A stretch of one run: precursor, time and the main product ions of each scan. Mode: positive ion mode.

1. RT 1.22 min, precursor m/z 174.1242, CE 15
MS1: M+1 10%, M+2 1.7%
107.073 28
110.007 100
111.003 48
114.960 24
116.052 43
117.058 28
118.921 48
118.924 16
119.073 31
131.931 24
135.015 34
136.932 40
137.115 33
138.992 26
145.179 62
155.167 26
168.115 26
170.098 59
174.124 41

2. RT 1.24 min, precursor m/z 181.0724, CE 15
105.959 17
107.063 45
108.071 16
117.058 21
118.922 25
119.050 20
121.079 23
121.084 24
122.057 17
122.062 33
122.080 20
124.051 100
138.128 22
139.064 47
145.106 22
164.001 43
164.987 16
165.041 32
166.027 28
168.026 33
173.962 23
181.075 58

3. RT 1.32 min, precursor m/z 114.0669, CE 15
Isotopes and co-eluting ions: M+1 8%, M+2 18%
114.067 100

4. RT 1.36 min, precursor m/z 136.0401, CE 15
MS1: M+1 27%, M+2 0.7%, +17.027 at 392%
102.974 77
103.031 59
103.040 62
108.068 100
109.007 38
110.035 77
117.048 36
118.922 56
120.021 100
136.042 41

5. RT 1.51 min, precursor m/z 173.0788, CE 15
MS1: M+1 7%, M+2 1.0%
104.048 20
107.036 24
117.936 26
118.922 26
130.067 62
132.045 100
132.050 23
138.097 36
138.949 24
146.083 30

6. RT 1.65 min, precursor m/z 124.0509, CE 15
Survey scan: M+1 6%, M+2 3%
109.029 100

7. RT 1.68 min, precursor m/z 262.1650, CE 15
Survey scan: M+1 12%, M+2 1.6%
103.042 6
107.060 7
109.085 6
109.845 7
109.959 6
114.921 9
118.922 7
124.001 7
134.059 7
144.101 34
144.107 8
145.049 18
165.058 6
170.079 8
173.098 6
185.084 23
202.171 6
204.124 19
208.862 7
235.060 7
247.156 6
262.165 100

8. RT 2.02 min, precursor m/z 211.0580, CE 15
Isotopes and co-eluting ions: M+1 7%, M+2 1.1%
106.041 7
114.992 9
119.058 11
121.066 23
122.987 9
124.037 7
124.838 7
128.909 9
130.968 6
133.016 8
141.072 9
142.986 9
143.084 7
146.089 8
146.994 7
149.063 9
155.091 8
162.974 8
187.229 6
194.116 8
196.172 7
211.057 100

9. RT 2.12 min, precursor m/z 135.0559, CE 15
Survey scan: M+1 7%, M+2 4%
100.827 100

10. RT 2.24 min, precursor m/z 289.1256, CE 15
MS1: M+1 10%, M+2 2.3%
191.083 1
213.131 2
231.121 32
232.123 2
289.125 100

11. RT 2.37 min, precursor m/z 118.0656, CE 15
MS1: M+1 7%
105.072 74
115.053 95
118.067 100

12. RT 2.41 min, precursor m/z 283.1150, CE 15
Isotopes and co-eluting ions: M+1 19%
115.054 14
118.068 27
124.011 10
130.066 100
132.044 12
132.083 17
134.099 24
147.986 11
149.031 15
156.083 14
167.073 12
170.075 14
175.032 14
181.019 11
182.077 11
185.071 11
194.066 26
201.025 25
204.756 11
213.078 12
213.104 21
268.193 13

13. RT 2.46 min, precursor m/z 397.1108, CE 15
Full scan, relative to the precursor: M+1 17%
149.101 4
190.061 4
221.080 100
222.081 12
222.114 6
223.095 5
225.110 5
287.083 5
397.110 11

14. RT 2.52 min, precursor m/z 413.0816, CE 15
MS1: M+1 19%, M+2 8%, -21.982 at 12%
110.059 21
112.992 29
144.983 20
146.061 28
147.983 100
157.824 13
163.006 17
164.073 16
164.967 13
177.094 25
179.087 17
187.006 15
204.138 17
222.150 31
225.044 16
237.046 35
239.127 16
239.137 14
267.165 19
334.108 17
336.119 18
413.076 17

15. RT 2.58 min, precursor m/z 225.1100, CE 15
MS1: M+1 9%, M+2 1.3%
109.065 36
115.053 49
131.090 35
134.098 40
135.092 62
147.983 34
150.817 34
151.123 41
160.988 60
160.993 48
162.136 43
165.819 39
168.067 36
170.092 50
172.921 43
179.117 36
184.102 92
189.893 100
190.019 41
192.002 55
197.879 36
225.110 62

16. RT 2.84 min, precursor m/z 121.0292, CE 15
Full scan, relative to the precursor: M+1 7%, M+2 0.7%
104.041 7
105.070 4
106.918 15
108.993 7
113.006 5
114.929 4
116.025 6
116.950 6
119.108 6
121.028 100

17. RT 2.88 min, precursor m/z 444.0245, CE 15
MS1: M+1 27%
136.112 32
143.050 60
159.116 41
170.060 58
184.084 34
188.038 40
195.063 40
223.073 35
243.087 43
246.116 39
252.100 53
267.162 55
269.135 100
271.084 34
283.119 61
294.054 36
306.101 45
311.019 35
333.005 35
364.352 40
403.131 48
429.130 35

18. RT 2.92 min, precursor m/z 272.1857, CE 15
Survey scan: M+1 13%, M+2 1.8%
109.064 13
111.082 25
121.101 12
129.091 18
144.102 76
145.177 12
153.044 15
165.883 15
173.026 13
173.952 15
180.217 11
181.014 17
190.217 13
212.046 17
212.814 18
213.050 11
213.080 18
213.107 32
213.114 68
244.157 14
251.108 14
272.185 100

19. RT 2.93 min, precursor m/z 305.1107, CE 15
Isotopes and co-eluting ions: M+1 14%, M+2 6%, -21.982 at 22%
110.097 6
117.058 6
121.077 5
123.054 16
145.956 7
146.986 7
147.984 8
151.050 18
152.038 7
180.071 7
197.133 5
202.981 6
219.999 6
222.055 13
224.079 6
226.970 6
228.071 9
260.094 14
262.778 7
288.080 7
289.080 7
305.110 100

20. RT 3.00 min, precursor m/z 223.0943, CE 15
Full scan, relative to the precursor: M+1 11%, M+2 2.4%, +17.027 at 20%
103.053 42
113.978 44
120.954 45
133.099 38
135.073 64
138.095 47
139.992 38
143.021 42
146.952 44
150.059 36
153.052 36
154.066 58
154.979 38
158.999 55
163.042 100
163.076 42
165.073 75
166.077 40
181.066 62
182.112 96
187.933 47
207.072 65

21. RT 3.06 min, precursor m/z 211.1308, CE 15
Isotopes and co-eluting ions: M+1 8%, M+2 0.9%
100.861 91
100.873 64
108.045 77
111.993 69
113.097 67
113.883 84
116.086 100
119.025 76
122.969 69
132.110 87
133.173 80
139.819 67
143.048 93
151.012 71
152.099 60
156.189 78
160.061 73
165.101 69
165.183 100
167.024 60
169.955 62
193.936 71

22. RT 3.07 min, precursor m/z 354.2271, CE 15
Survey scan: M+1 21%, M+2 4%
110.062 63
119.087 100
133.105 63
139.990 79
139.998 54
142.075 51
143.016 70
144.106 88
157.088 75
169.016 81
182.988 67
185.995 89
188.139 53
203.051 58
219.062 61
223.081 68
237.991 56
270.033 53
334.121 56
338.136 53
338.294 95
339.188 56

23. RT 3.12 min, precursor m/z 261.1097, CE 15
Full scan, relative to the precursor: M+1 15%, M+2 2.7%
107.049 51
115.031 39
117.072 40
121.845 40
127.963 55
128.000 41
129.072 40
143.182 49
147.986 47
152.137 56
157.092 49
157.102 57
158.101 61
162.954 46
164.964 71
173.029 46
178.008 83
183.086 69
186.012 81
188.028 77
191.100 65
261.110 100

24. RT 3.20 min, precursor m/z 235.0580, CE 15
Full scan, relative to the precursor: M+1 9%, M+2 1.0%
109.065 37
110.035 26
118.068 34
120.074 41
121.065 43
132.905 36
136.102 27
137.008 27
144.997 45
147.081 41
149.108 35
150.090 67
150.094 71
151.979 30
152.963 39
161.998 41
180.003 25
180.957 66
193.030 27
201.065 32
209.012 27
235.058 100

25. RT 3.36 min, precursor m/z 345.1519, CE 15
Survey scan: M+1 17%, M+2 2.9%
105.068 100
105.072 56
119.085 65
133.034 57
139.040 59
144.016 89
153.020 76
162.096 74
171.999 59
172.042 74
181.975 57
185.116 56
190.058 63
202.053 69
224.111 69
229.023 78
232.093 83
243.082 59
245.082 54
284.070 69
288.123 70
319.124 83

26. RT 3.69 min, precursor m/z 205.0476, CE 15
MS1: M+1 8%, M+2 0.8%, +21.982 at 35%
102.049 24
107.050 100
115.056 46
115.109 32
117.069 41
119.084 45
121.070 23
128.064 66
131.051 21
132.057 28
138.968 36
144.960 24
147.044 33
150.033 21
150.049 18
153.057 26
159.084 31
159.119 28
165.069 33
166.094 20
168.923 20
177.130 20

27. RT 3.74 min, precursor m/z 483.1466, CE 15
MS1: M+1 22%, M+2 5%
307.114 100
308.117 6
308.123 15

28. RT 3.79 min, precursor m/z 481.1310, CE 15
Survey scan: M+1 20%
305.099 100
306.102 18

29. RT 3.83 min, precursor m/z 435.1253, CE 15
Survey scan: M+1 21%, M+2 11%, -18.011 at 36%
259.094 100
260.095 7
435.124 9

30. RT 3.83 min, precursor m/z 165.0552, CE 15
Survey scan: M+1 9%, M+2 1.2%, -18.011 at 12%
135.078 90
150.044 100

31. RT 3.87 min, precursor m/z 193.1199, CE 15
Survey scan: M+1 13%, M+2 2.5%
100.017 55
111.944 57
121.031 39
123.082 58
129.074 39
133.104 50
138.055 37
146.103 74
153.059 55
153.070 100
154.074 71
154.942 84
177.019 63
184.145 37

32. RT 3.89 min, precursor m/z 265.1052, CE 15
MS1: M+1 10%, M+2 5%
105.036 100
122.916 43
126.094 49
129.073 44
132.050 40
139.006 40
147.044 60
147.078 44
153.911 60
165.023 43
165.057 93
165.076 57
166.031 47
171.074 50
177.057 43
184.887 76
191.039 74
192.099 40
198.931 71
216.936 49
245.016 46
265.103 60

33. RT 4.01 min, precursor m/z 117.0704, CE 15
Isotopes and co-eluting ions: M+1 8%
110.879 100

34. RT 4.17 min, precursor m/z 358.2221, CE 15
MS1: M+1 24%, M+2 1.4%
112.077 30
117.073 88
133.101 100
133.980 25
142.078 39
145.100 48
155.085 39
157.104 47
159.052 29
159.095 33
173.097 83
206.080 37
213.058 37
225.081 28
229.054 53
229.058 31
238.044 29
257.048 87
258.048 25
275.062 32
317.069 53
319.365 39

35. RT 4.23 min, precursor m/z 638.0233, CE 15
114.094 86
155.079 59
169.136 53
184.071 68
214.085 70
243.019 70
259.141 44
281.095 51
293.146 95
351.057 81
369.065 57
369.072 89
456.730 53
463.757 70
468.684 60
486.304 91
531.181 52
557.812 44
584.665 93
596.338 58
632.016 54
632.350 100

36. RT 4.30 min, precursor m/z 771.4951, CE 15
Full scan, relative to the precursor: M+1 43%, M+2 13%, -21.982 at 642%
130.051 86
193.118 44
225.030 47
246.918 44
247.124 54
275.951 69
276.066 49
281.080 59
293.145 65
293.155 71
294.154 49
334.977 51
397.079 54
408.168 54
421.227 58
422.255 49
460.246 44
479.314 95
510.041 51
563.126 53
583.637 75
606.987 100

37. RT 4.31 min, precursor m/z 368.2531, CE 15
107.085 32
108.090 21
109.982 30
110.976 33
126.972 20
127.978 27
128.004 41
140.987 51
154.021 57
155.005 24
156.001 28
180.069 25
182.012 20
193.121 100
199.023 53
206.088 24
217.028 23
217.035 21
224.026 31
265.124 64
280.088 32
313.145 23

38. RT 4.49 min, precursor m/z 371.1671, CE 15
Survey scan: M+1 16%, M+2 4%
110.975 21
115.927 38
124.008 34
127.008 24
134.839 25
150.140 34
150.968 21
161.046 23
163.087 20
175.853 20
177.026 21
181.055 29
191.013 25
195.132 42
195.139 28
210.090 25
233.863 26
238.062 22
254.768 100
263.037 22
287.853 33
307.083 21

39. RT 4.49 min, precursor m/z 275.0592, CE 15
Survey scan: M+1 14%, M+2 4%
112.998 50
115.056 28
128.064 47
129.066 30
132.906 100
133.911 99
133.918 81
136.931 35
147.044 53
149.055 35
167.915 38
173.136 49
175.045 34
176.116 30
193.094 28
195.941 34
201.044 37
201.049 42
203.037 30
208.187 39
214.914 77
231.072 33

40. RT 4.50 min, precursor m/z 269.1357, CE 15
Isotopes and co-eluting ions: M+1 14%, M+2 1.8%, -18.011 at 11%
107.087 41
117.072 100
122.070 39
129.066 36
130.083 36
132.904 58
135.009 45
143.087 69
145.020 39
148.924 30
152.051 32
161.096 42
167.911 40
173.090 48
180.109 28
181.065 91
198.929 32
209.087 28
212.096 55
225.114 35
228.246 37
241.155 32

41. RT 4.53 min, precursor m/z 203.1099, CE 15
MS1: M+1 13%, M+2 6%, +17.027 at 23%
101.950 65
102.016 35
102.912 43
107.061 37
108.039 25
112.974 25
113.876 37
113.974 37
119.089 52
121.154 24
124.006 25
124.991 28
135.178 30
137.060 31
143.999 31
145.135 100
160.051 31
175.886 27
179.860 41
192.093 28
197.062 29
198.044 31

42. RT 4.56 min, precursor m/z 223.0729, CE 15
105.071 47
106.066 97
111.073 100
133.051 60
133.912 46
134.062 65
134.107 60
134.893 53
135.098 35
140.963 37
146.107 63
148.031 81
158.106 42
163.140 35
165.025 44
166.074 37
168.056 42
172.117 37
179.040 44
196.977 60
207.034 51
209.020 56

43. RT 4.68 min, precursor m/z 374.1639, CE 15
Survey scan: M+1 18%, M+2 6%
103.017 59
111.024 39
117.069 48
122.027 33
129.072 87
145.103 25
160.050 34
165.096 30
171.119 44
197.079 28
207.156 28
210.095 27
235.136 44
236.152 28
239.112 37
249.091 39
268.155 32
295.090 67
295.096 31
313.935 30
347.833 27
374.163 100

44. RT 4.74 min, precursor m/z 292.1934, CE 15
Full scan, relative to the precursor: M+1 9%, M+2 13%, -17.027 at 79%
116.994 50
117.071 65
119.087 74
128.049 80
132.045 50
136.010 56
138.065 61
139.009 72
140.051 91
149.088 75
151.007 80
151.012 50
161.132 67
161.137 79
163.002 96
171.185 70
179.078 52
180.147 59
194.913 67
232.009 52
247.139 100
274.125 74

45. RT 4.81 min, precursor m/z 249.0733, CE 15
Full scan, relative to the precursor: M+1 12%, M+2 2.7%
119.086 24
123.877 15
132.904 73
133.913 17
134.989 20
142.179 17
143.037 25
143.174 22
144.970 26
149.908 100
150.915 18
151.904 22
167.918 37
173.097 26
176.988 34
179.006 20
180.874 17
190.932 45
202.895 14
203.109 22
211.007 19
245.974 20

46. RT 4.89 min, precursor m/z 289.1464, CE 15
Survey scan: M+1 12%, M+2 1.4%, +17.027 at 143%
106.066 100
110.033 23
113.942 36
123.011 28
150.858 26
155.084 38
156.076 23
159.878 28
161.134 24
165.000 27
166.934 33
168.081 27
185.029 23
194.217 26
211.108 29
212.868 28
219.043 36
220.951 37
227.069 29
235.855 23
243.119 68
249.149 23

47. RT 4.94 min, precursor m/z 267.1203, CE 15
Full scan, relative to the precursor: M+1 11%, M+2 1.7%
107.035 3
109.116 3
111.049 3
111.893 3
124.932 2
130.078 3
130.990 4
148.946 4
153.058 3
156.083 5
161.985 4
164.065 5
167.808 3
173.044 3
175.097 4
176.165 3
207.083 12
211.004 3
227.051 3
235.223 4
249.104 3
267.121 100

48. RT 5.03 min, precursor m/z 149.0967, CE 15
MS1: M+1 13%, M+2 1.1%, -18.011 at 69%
102.034 100

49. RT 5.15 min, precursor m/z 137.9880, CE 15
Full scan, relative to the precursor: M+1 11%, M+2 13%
102.547 100

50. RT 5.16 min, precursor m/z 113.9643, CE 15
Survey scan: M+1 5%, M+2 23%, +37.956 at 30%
112.790 100

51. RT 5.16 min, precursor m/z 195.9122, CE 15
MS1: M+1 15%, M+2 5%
113.963 100
129.069 26
138.966 25
142.080 25
145.086 30
151.054 32
156.092 28
165.068 33
165.073 44
167.072 51
168.951 51
173.002 32

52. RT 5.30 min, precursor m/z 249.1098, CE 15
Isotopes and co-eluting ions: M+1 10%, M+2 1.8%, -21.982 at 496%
103.054 9
115.053 7
132.903 41
133.916 25
139.098 9
149.908 100
150.910 16
150.916 40
151.924 7
157.088 11
167.919 31
167.936 10
173.029 10
173.063 9
178.910 14
190.935 14
191.005 15
192.933 12
193.089 9
206.022 7
209.947 13
229.078 9

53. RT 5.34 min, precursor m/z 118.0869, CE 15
101.648 100
115.053 79
118.090 84

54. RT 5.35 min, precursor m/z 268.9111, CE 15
105.937 35
117.066 31
130.051 45
135.081 68
155.086 40
157.104 35
161.096 34
163.077 31
165.145 53
182.936 48
184.944 61
187.113 37
188.014 48
189.019 40
196.093 47
212.150 35
219.898 44
224.079 68
226.928 100
227.105 89
229.082 52
230.148 34

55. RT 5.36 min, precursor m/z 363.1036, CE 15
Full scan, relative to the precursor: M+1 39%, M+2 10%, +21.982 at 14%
114.950 13
117.070 66
149.018 17
157.041 16
159.118 100
159.963 11
162.019 13
163.147 17
175.147 11
181.034 16
205.157 12
214.925 14
238.021 16
243.157 16
243.162 22
263.169 14
269.070 26
271.026 13
279.131 21
286.795 18
291.072 14
356.312 14

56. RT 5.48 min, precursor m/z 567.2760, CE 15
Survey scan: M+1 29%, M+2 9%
391.245 100
392.241 7
392.250 25
393.249 4
567.272 16
567.283 11

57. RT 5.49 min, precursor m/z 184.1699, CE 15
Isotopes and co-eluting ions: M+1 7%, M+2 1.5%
100.933 52
102.954 62
116.063 46
117.070 43
128.062 85
129.069 100
140.061 65
140.167 80
141.067 39
141.076 75
156.089 38
165.069 65
184.171 85

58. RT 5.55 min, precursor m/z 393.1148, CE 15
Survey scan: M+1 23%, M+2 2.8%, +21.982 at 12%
115.057 66
116.908 52
118.075 48
137.099 70
145.104 92
149.055 50
162.071 56
163.147 84
166.086 52
173.090 100
175.046 66
191.106 78
198.971 66
210.034 46
211.943 54
219.071 72
224.832 50
259.094 72
276.099 78
291.050 100
334.113 76
390.147 64

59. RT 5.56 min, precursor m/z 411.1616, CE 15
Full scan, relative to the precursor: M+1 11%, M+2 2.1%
105.070 11
133.982 16
137.058 14
139.961 10
159.121 11
160.005 13
161.135 30
168.023 10
178.127 10
180.103 10
201.087 15
217.033 22
233.116 14
235.131 100
239.066 13
239.129 18
248.059 13
258.168 12
259.956 13
301.136 18
310.801 11
373.198 12

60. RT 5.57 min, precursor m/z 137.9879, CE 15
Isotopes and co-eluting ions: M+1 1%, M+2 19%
117.605 100

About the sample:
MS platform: Waters SYNAPT G2-S
